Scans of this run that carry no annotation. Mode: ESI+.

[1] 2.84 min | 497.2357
495.1704 1
495.2416 63
497.2350 100

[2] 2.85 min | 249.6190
89.0598 6
126.0438 7
131.8518 4
139.0525 13
143.0052 4
145.0183 13
152.0584 10
161.0658 38
163.0288 27
174.0735 16
181.0395 4
183.0775 33
189.0445 29
196.0847 6
205.0925 38
207.0538 37
218.1000 4
227.1038 100
233.0687 39

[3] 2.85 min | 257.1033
89.0609 9
118.9814 5
125.0944 4
125.9864 5
136.9564 4
138.0303 12
138.1657 5
139.0358 6
146.0399 8
147.0377 24
150.9744 4
157.0472 4
159.0501 10
160.0479 19
160.9894 4
181.0042 4
182.0600 26
183.0655 5
192.0112 4
204.0695 4
205.0182 14
205.0705 8
207.0250 4
207.0545 4
220.0820 4
226.0814 4
227.0988 7
249.0423 11
251.0379 6
257.1029 100

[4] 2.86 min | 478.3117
87.0435 3
89.0593 46
90.0633 2
133.0857 47
134.0890 5
177.1121 23
178.1153 2
221.1382 8
249.1174 4
265.1636 4
283.1746 2
309.1908 3
371.2274 3
415.2537 4
459.2800 100
460.2832 25
461.2864 5
476.3063 51
478.3136 4

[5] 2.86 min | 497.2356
437.2348 10
438.2376 2
495.2416 100
497.2371 26

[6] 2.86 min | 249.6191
116.0429 3
124.9894 3
126.0453 4
130.0884 3
139.0524 3
145.0174 17
146.0194 4
147.0498 4
161.0668 23
163.0294 26
171.0300 3
174.0721 8
181.0366 8
183.0766 27
189.0418 19
196.0878 7
204.0811 3
205.0914 41
206.0919 4
207.0532 27
218.1009 6
227.0649 3
227.1039 100
228.1088 4
233.0691 34
234.0762 5
237.0683 5

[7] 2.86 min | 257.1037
89.0575 14
94.9997 7
132.9772 5
133.0785 6
138.0329 9
139.0507 19
142.9522 6
146.0430 12
147.0390 40
147.1570 5
148.0367 6
158.9730 5
159.0496 6
160.0439 12
161.0652 25
174.0450 7
174.0739 19
179.0036 16
181.0583 6
182.0606 18
183.0770 6
187.0546 6
196.0833 6
203.0005 5
204.0706 25
205.0098 9
205.0891 21
207.0569 7
218.0954 6
221.1133 5
227.0941 9
235.0919 9
249.0395 10
251.0767 7
257.1032 100

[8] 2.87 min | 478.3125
87.0421 2
89.0595 39
90.0624 2
133.0858 45
134.0892 3
177.1116 24
178.1164 2
221.1383 8
265.1654 5
371.2279 3
415.2558 4
459.2803 100
460.2831 25
461.2852 5
476.3062 52
478.3091 2

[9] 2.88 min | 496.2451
437.2358 51
438.2398 10
439.2416 3
496.2448 100

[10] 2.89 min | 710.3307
75.9779 6
133.0864 10
176.1013 7
255.1481 5
277.0965 7
293.0970 7
294.0737 5
303.1151 7
317.1082 7
321.1220 5
332.9023 6
347.0710 5
354.1919 5
413.0051 7
435.0736 5
441.2827 5
449.4650 5
455.2046 6
458.4171 5
481.0334 5
496.2983 6
503.7450 5
518.2521 5
521.6378 7
544.2090 6
547.3365 17
548.3342 12
573.7920 5
613.3372 100
614.3486 20
628.7325 5
629.3271 6
648.6215 6
651.0492 5
681.2819 5
708.2380 8

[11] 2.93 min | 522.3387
87.0443 2
89.0595 40
131.0699 2
133.0857 44
134.0896 3
177.1119 23
221.1383 7
265.1655 4
271.1295 6
309.1903 4
353.2154 3
415.2520 2
459.2791 3
503.3063 100
504.3093 22
505.3116 6
520.3326 91
522.3403 5

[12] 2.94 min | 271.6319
89.0587 7
130.0468 3
139.0506 13
145.0181 21
161.0675 13
163.0291 23
174.0743 13
181.0402 5
183.0776 15
187.0275 7
189.0453 32
196.0854 11
205.0899 27
207.0525 39
218.0997 15
225.0691 4
227.1057 41
233.0699 48
234.0744 5
240.1101 4
249.1169 100
251.0808 29
251.1094 6
252.0791 5
259.0858 6
270.1231 4

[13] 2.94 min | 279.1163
86.0951 21
116.9615 14
120.0821 39
131.0732 7
137.0388 9
138.0341 41
144.9923 8
145.0892 7
146.0492 8
147.0390 49
148.0398 12
154.9787 7
158.9760 8
160.0469 13
160.9853 9
161.9923 13
179.0000 11
180.0064 7
182.0629 28
204.0506 8
204.0712 27
205.0141 17
220.0283 7
221.0387 10
225.0896 9
226.0819 12
231.0346 11
249.0417 13
257.1076 14
277.0786 8
277.1086 7
279.1178 100

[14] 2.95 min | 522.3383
87.0435 4
89.0594 46
90.0626 2
131.0703 2
133.0858 46
134.0888 4
177.1122 23
178.1148 3
221.1385 8
265.1645 5
271.1311 3
309.1911 3
459.2780 3
503.3062 100
504.3098 22
505.3135 5
520.3325 85
522.3387 5

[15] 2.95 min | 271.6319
89.0599 7
128.0106 4
133.0805 5
139.0543 14
145.0172 26
148.0556 8
156.0102 11
161.0656 29
163.0277 28
174.0728 14
181.0401 10
183.0765 30
189.0432 21
196.0896 17
205.0401 4
205.0920 16
207.0551 34
218.0980 12
225.0638 4
227.1049 50
233.0674 27
234.0695 4
240.1135 7
249.1191 100
251.0808 24
259.0845 10
263.1004 4

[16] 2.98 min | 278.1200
118.0009 11
120.0818 8
123.0782 8
125.1349 7
136.0774 6
137.0378 10
139.0504 25
145.0386 8
145.9633 6
147.0354 16
148.0553 10
155.0460 7
159.0491 15
160.0431 6
163.0323 10
168.0576 8
171.1346 7
180.0029 6
180.9329 11
183.0797 16
196.0901 19
199.0663 11
205.0054 7
205.0894 8
207.0142 7
207.0508 14
207.0933 11
218.0905 9
222.9931 10
227.1022 20
233.0719 10
240.1146 6
242.0482 7
247.0220 6
247.1046 9
278.1227 100

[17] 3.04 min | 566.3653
87.0437 3
89.0593 30
133.0858 31
177.1117 14
221.1379 4
265.1647 3
309.1905 2
503.3114 2
547.3322 67
548.3361 18
549.3348 4
564.3591 100
566.3676 5

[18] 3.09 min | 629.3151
103.0379 1
199.0923 1
233.0724 1
251.0829 1
262.1342 1
275.0343 1
306.1644 1
313.7516 1
315.1611 2
315.6748 1
316.1671 1
329.0768 1
345.1470 1
389.1823 1
393.2101 1
399.4464 1
446.5091 1
463.2904 1
467.7027 1
481.2628 1
487.1041 1
489.4266 1
495.7497 1
525.2815 1
530.6870 1
539.2159 1
540.2604 1
565.2713 1
569.1158 1
583.2945 1
623.3618 1
626.4412 1
627.3215 25
629.3142 100

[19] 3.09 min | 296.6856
80.0540 15
87.0435 5
89.0596 100
90.0615 5
102.0674 30
107.0683 6
111.0722 4
124.0810 27
133.0852 77
134.0880 8
142.0911 3
146.0944 11
151.0948 2
155.0987 14
164.1081 2
175.0950 2
177.1122 38
178.1167 4
199.1248 6
221.1383 7
243.1492 2

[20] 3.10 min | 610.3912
89.0595 20
133.0857 24
177.1122 11
221.1389 4
265.1644 3
591.3586 48
592.3611 13
593.3635 3
608.3851 100
610.3905 7

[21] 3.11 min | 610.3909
87.0440 2
89.0595 27
131.0711 2
133.0856 27
134.0896 2
177.1122 11
221.1393 3
591.3596 44
592.3633 13
593.3624 3
608.3853 100
610.3898 7

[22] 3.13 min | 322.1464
89.0584 22
103.0415 10
120.0821 8
133.0836 16
137.0347 10
138.0338 10
139.0517 8
152.0571 8
155.0454 11
159.0460 8
160.9649 11
160.9850 6
178.9966 15
183.0778 9
187.0212 8
188.1049 8
189.0455 10
196.0875 8
199.0537 20
203.0740 20
203.1173 6
205.0199 10
205.0884 11
207.0513 7
221.1382 7
233.0667 19
256.1086 12
271.1273 8
276.1252 8
277.0941 7
283.0322 7
300.1312 7
322.1471 100

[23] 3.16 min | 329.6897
89.0595 100
90.0614 3
107.0710 3
131.0693 2
133.0848 48
134.0898 9
144.0777 63
166.0902 73
173.0775 3
177.1114 21
178.1160 7
188.1038 29
210.1159 7
221.1403 11
222.1468 3
232.1307 6
239.1486 2
263.1029 3
283.1748 8
309.1920 3
329.6850 3

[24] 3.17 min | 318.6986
80.0543 14
87.0438 5
89.0593 100
90.0628 3
102.0672 26
107.0700 3
111.0728 4
124.0807 26
131.0695 2
133.0858 93
134.0885 5
142.0919 2
146.0941 13
155.0997 23
168.1080 4
177.1124 39
178.1164 2
199.1250 4
221.1382 9
265.1646 3

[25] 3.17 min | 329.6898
89.0596 100
90.0626 3
107.0699 4
122.0680 2
131.0698 5
133.0867 67
135.0984 5
144.0775 89
156.1033 4
166.0891 40
173.0808 2
175.0956 5
177.1115 48
188.1018 21
210.1175 8
217.1046 4
221.1387 17
232.1313 3
239.1474 2
254.1406 2
283.1749 7
287.1519 3
305.1562 3
309.1907 3
318.6858 2

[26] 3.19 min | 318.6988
80.0537 19
87.0433 4
89.0591 100
90.0635 3
102.0672 16
107.0724 3
111.0719 8
124.0811 28
130.0863 2
133.0856 85
134.0880 4
146.0936 10
155.0992 25
159.0986 3
164.1089 5
168.1133 4
175.0984 3
177.1123 35
178.1118 4
195.1205 2
199.1261 4
219.1211 2
221.1405 6
265.1657 3
317.1410 3
317.1906 3

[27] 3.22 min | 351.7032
87.0437 2
89.0595 100
90.0645 6
102.0669 2
107.0678 4
122.0660 3
131.0695 6
133.0854 51
134.0898 5
144.0772 50
166.0897 49
175.0959 5
177.1115 29
178.1164 3
188.1050 24
210.1176 9
221.1375 10
232.1290 4
239.1489 3
254.1420 2
265.1673 5
283.1766 4
349.1859 2

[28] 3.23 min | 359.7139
87.0423 5
89.0597 100
107.0685 8
122.0638 10
124.0844 6
133.0850 59
134.0898 9
144.0768 56
145.0152 5
166.0899 77
177.1118 30
178.1150 7
188.1030 68
189.0452 11
196.0851 6
207.0537 7
210.1172 37
221.1383 11
232.1306 27
233.0697 15
240.1131 9
251.0774 9
254.1394 5
262.1266 9
265.1666 5
276.1536 5
277.1048 5
307.1834 5
321.1296 5
337.1672 19
337.6733 10
340.2098 6
340.7084 5
351.2004 36
351.6964 6
352.2012 7

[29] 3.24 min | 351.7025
89.0594 100
90.0621 8
102.0690 3
107.0701 2
124.0808 3
131.0670 2
133.0855 70
135.0927 3
144.0773 61
145.0780 4
155.0962 3
156.1080 2
166.0896 66
167.0934 4
175.0936 4
177.1118 34
178.1149 4
188.1020 32
210.1181 10
217.1004 4
221.1370 9
222.1412 3
232.1280 7
239.1481 4
254.1441 5
265.1665 5
287.1497 5
305.1557 3
309.1796 3
329.1902 3
331.1748 2

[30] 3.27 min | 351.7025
85.0229 11
89.0601 100
106.0746 7
120.0834 9
122.0653 9
124.1190 10
133.0850 39
134.0846 7
144.0769 26
149.9512 8
150.1014 9
159.0939 7
166.0897 40
166.9702 7
173.0746 9
176.0971 10
177.1087 37
188.1063 23
189.2157 11
195.1250 8
205.0992 7
221.1364 24
227.2357 12
234.9712 8
245.0724 14
248.1118 7
267.0526 8
269.1351 14
288.8336 10
292.1765 11
311.1406 10
318.9923 10
329.0023 11
350.1860 9

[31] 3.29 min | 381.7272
89.0595 100
124.0811 5
131.0700 5
133.0857 89
134.0882 6
144.0775 56
155.0982 6
166.0907 69
175.0964 5
177.1124 41
188.1038 50
199.1250 4
210.1171 36
221.1377 14
232.1299 30
233.0723 4
251.0791 4
254.1420 13
265.1651 4
276.1543 5
277.0954 4
283.1729 4
351.1993 5
359.1883 4
359.6812 6
362.2248 8
362.7244 16
363.2231 5
373.2139 64
373.7145 13

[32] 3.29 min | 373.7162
80.0544 5
87.0428 4
89.0593 100
90.0614 4
107.0700 4
122.0647 5
124.0793 5
131.0703 2
132.0805 2
133.0856 74
134.0889 10
144.0773 69
155.1033 3
166.0907 70
167.0920 4
177.1124 33
178.1111 3
188.1032 42
210.1163 23
217.1034 4
219.1217 3
221.1383 14
232.1309 8
239.1520 3
283.1778 3
287.1452 2
309.1854 3
363.2247 3
363.7317 2

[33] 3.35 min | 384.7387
80.0536 11
87.0426 4
89.0594 100
90.0635 6
102.0676 17
111.0731 6
124.0813 19
131.0693 3
133.0854 77
134.0890 11
146.0934 13
155.0991 32
168.1096 4
175.0937 3
177.1118 44
178.1186 2
199.1275 14
221.1394 10

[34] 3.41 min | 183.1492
81.0705 5
97.9679 15
113.9580 5
124.1195 4
141.9517 5
156.0887 5
156.1392 100
157.1441 7
159.9483 4
159.9675 23
183.1467 65

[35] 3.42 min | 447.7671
87.0468 4
89.0590 100
90.0611 4
124.0812 7
133.0858 82
134.0885 14
144.0776 20
155.0995 5
166.0898 33
177.1136 34
178.1129 5
188.1044 23
199.1287 10
210.1179 26
221.1390 31
232.1303 22
243.1494 5
251.0808 6
254.1415 13
265.1656 8
276.1558 4
277.0965 7
298.1749 4
428.2672 18
428.7763 7
429.2616 5
436.7776 13
439.2529 78
439.7564 45
440.2522 7

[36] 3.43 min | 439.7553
87.0414 3
89.0594 100
90.0619 7
102.0677 5
124.0794 7
133.0856 62
134.0882 5
144.0771 26
146.0932 6
155.0996 9
166.0902 45
175.0955 4
177.1123 25
178.1190 3
188.1037 22
199.1241 6
210.1177 18
221.1395 11
232.1301 12
243.1554 5
254.1425 6
265.1616 3
283.1744 3
428.7597 3
437.2335 7
437.2802 2

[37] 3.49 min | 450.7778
80.0548 12
87.0427 11
89.0592 100
90.0643 2
102.0670 16
103.0394 4
107.0723 2
111.0744 4
117.0917 4
124.0805 12
131.0701 5
133.0858 81
134.0897 6
146.0934 6
147.1029 4
155.0992 38
164.1062 4
166.0849 4
168.1081 3
175.1087 2
177.1120 74
178.1202 3
191.1054 2
199.1246 12
208.1335 3
210.1190 3
217.1035 2
221.1385 19
236.1636 2
243.1510 8
265.1684 8
309.1891 3
353.2216 4
365.1769 3
449.2660 2
450.7757 4

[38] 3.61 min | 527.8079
80.0545 6
87.0449 5
89.0595 85
91.0757 3
107.0731 6
117.0920 7
131.0699 8
133.0858 100
134.0916 6
144.0777 17
146.0952 4
155.0992 6
166.0900 22
175.0952 5
177.1128 42
188.1040 27
199.1279 7
210.1171 17
221.1379 25
232.1305 25
233.1265 4
243.1555 4
244.1533 4
254.1434 7
265.1650 8
276.1572 11
283.1767 4
309.1937 6
481.2581 4
516.3185 6
520.2326 3
525.2783 7
526.2829 4
527.8070 6

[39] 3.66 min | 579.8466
89.0599 100
102.0683 12
117.0939 6
124.0815 12
131.0727 6
133.0854 70
144.0766 17
155.1030 5
166.0915 22
175.0946 6
177.1115 50
178.1173 6
188.1027 33
193.0504 21
210.1139 20
221.1375 16
232.1292 18
254.1415 18
276.1546 29
295.6933 6
331.1656 7
349.1887 8
523.2754 6
560.3470 5
560.8389 11
568.8480 15
569.3605 33
570.3674 5
571.3348 66
571.8350 42
572.3361 19
577.3682 19
577.8643 14
579.8431 85

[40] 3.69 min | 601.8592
89.0602 42
102.0691 10
117.0898 6
124.0772 8
131.0669 6
133.0852 59
144.0767 10
157.0845 6
166.0908 13
177.1125 44
188.1035 14
199.1266 6
210.1199 20
221.1384 15
232.1313 13
254.1422 14
265.1666 7
298.1703 7
318.2139 5
331.1736 5
364.2039 5
582.3595 15
590.8677 25
591.3755 23
591.8732 10
592.3635 6
593.3458 42
593.8489 32
594.3503 12
599.3794 20
599.8912 19
601.8583 100

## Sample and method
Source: Homo sapiens
Acquired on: maXis
Study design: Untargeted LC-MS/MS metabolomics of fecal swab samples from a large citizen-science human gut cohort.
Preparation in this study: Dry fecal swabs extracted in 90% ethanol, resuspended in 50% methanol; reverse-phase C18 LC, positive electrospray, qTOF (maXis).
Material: feces
Clinical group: unhealthy (not otherwise specified)
Extract: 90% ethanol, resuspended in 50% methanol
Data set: AmericanGut3K dataset
Repository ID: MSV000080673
